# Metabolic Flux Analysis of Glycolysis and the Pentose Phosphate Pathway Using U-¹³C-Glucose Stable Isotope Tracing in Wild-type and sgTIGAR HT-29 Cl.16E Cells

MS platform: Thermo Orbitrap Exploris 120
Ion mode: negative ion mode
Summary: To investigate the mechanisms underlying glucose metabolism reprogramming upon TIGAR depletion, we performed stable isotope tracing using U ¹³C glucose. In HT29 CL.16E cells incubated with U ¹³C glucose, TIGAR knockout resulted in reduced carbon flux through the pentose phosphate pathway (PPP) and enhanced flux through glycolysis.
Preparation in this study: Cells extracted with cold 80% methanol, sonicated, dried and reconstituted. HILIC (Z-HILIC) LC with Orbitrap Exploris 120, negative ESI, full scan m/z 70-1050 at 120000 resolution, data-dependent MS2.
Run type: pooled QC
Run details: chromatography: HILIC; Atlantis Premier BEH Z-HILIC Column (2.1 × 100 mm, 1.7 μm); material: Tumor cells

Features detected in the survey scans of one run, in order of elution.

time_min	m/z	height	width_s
0.80	129.0193	6.9e4	2
0.80	96.0091	5.3e4	37
0.81	115.0765	2.9e5	4
0.81	134.0473	1.7e5	8
0.81	109.0156	5.4e4	10
0.81	109.0408	5.2e4	8
0.81	85.9996	1.5e5	9
0.81	138.0561	2.2e4	6
0.82	89.0244	1.4e5	4
0.82	130.0874	9.7e4	7
0.82	145.0268	7.8e4	11
0.82	104.0129	6.6e4	20
0.83	111.0200	2.6e5	4
0.83	136.8917	9.0e4	3
0.83	112.9225	5.4e4	9
0.83	85.0295	5.2e4	9
0.84	143.9156	1.1e5	18
0.85	119.0170	1.1e5	24
0.85	135.0425	1.1e5	8
0.85	91.0302	7.9e4	13
0.85	109.0408	5.8e4	3
0.85	146.9084	5.4e4	1
0.85	76.9701	3.1e4	17
0.85	80.0016	1.2e5	13
0.85	118.0159	7.7e4	15
0.86	146.9084	1.3e5	2
0.86	90.0098	5.1e4	11
0.88	96.0203	1.3e5	3
0.89	134.8947	2.8e5	4
0.89	88.0404	1.4e5	7
0.89	143.1078	1.0e5	27
0.89	85.0295	4.4e4	5
0.89	137.0833	3.8e4	6
0.89	159.1027	3.2e4	11
0.89	115.9208	2.1e4	16
0.89	119.9470	8.0e4	7
0.89	154.9905	3.9e4	8
0.89	118.9269	2.6e4	4
0.90	96.0203	1.3e5	7
0.90	137.0357	1.2e5	4
0.90	149.0608	1.0e5	9
0.90	118.9926	3.7e4	12
0.91	93.0095	8.8e4	4
0.91	83.0251	8.2e4	5
0.92	116.0717	6.7e4	30
0.93	95.0251	1.3e5	2
0.93	77.0145	7.6e4	3
0.93	90.0098	4.8e4	4
0.93	118.9183	3.8e4	2
0.93	158.9869	2.5e4	3
0.93	88.0404	1.4e5	5
0.93	93.0095	9.1e4	3
0.93	109.0408	6.1e4	17
0.95	142.0874	6.0e4	10
0.95	85.0295	4.2e4	5
0.96	134.0472	1.7e5	8
0.96	85.9996	1.5e5	5
0.96	126.9051	1.4e5	33
0.96	128.0353	9.2e4	28
0.96	72.9931	4.0e4	5
0.97	111.0200	5.9e4	3
0.97	152.0353	2.8e4	8
0.97	117.9287	1.0e5	25
0.97	130.0874	9.9e4	4
0.97	138.0561	9.2e4	5
0.97	114.0561	9.2e4	13
0.97	122.0611	2.9e4	5
0.97	108.0455	2.2e4	6
0.98	78.9189	3.5e4	21
0.98	118.9269	2.8e4	6
0.99	83.0251	8.0e4	3
0.99	93.0095	7.6e4	4
0.99	112.9225	5.0e4	11
1.00	88.0404	1.4e5	3
1.01	118.0411	3.9e4	2
1.01	118.9183	3.6e4	3
1.02	134.8947	2.5e5	3
1.02	89.0244	1.4e5	9
1.02	119.9470	8.0e4	9
1.02	118.0162	7.6e4	2
1.02	111.0200	5.8e4	5
1.03	98.9491	1.1e5	17
1.03	99.9258	7.7e4	2
1.03	98.0248	5.8e4	7
1.03	80.9168	3.5e4	15
1.04	119.9761	5.4e4	4
1.04	118.9926	3.5e4	3
1.05	85.9996	1.5e5	1
1.05	109.0156	5.6e4	3
1.05	118.0411	5.2e4	5
1.05	153.9816	5.0e4	5
1.05	80.9652	4.2e4	4
1.05	112.9993	3.2e4	6
1.06	134.0473	1.7e5	7
1.06	102.0641	3.9e4	2
1.07	157.0870	9.0e4	22
1.07	158.0822	9.0e4	11
1.07	123.9021	7.7e4	11
1.07	118.9183	3.8e4	5
1.08	109.0156	5.5e4	4
